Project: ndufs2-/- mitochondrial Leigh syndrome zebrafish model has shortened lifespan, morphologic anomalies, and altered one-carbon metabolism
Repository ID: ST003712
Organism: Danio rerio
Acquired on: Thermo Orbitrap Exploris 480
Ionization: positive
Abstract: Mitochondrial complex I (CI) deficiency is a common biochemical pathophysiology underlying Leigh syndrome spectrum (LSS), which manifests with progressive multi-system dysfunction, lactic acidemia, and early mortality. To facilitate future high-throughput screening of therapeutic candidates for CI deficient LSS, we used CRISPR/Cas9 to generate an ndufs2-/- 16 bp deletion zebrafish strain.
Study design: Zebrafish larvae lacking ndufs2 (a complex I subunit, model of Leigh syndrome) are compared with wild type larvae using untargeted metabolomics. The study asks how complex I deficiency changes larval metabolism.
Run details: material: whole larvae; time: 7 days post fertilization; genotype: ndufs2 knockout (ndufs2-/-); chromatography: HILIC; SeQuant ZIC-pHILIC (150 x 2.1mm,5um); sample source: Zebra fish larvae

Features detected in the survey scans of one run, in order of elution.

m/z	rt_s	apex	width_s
157.080	601	2.4e5	21
250.052	601	1.8e5	13
589.911	601	1.4e5	19
273.999	601	1.2e5	9
331.154	601	9.8e4	16
551.968	602	2.6e5	20
590.091	602	2.3e5	13
316.084	602	1.9e5	16
567.942	602	1.8e5	13
573.937	602	1.3e5	23
99.055	603	1.4e5	288
671.915	603	1.1e5	10
277.104	605	9.2e5	10
403.133	605	3.1e5	17
259.093	605	3.0e5	10
165.114	605	1.2e5	183
175.072	605	1.0e5	66
142.948	605	9.4e4	9
158.922	605	8.3e4	10
170.129	606	1.6e6	42
205.155	606	1.8e5	9
230.965	606	1.5e5	10
715.967	606	1.2e5	11
888.536	606	1.1e5	9
177.087	606	1.1e5	34
246.939	606	9.4e4	10
350.120	606	8.8e4	17
131.118	608	2.7e5	20
491.174	609	1.0e5	9
117.102	611	9.3e5	22
100.076	611	7.0e5	24
224.042	611	3.2e5	13
1058.447	611	1.3e5	19
235.093	611	1.3e5	19
211.137	611	1.1e5	67
1032.353	611	1.1e5	17
328.932	611	9.6e4	9
946.241	611	8.3e4	9
263.088	612	1.9e6	11
627.941	612	7.4e5	11
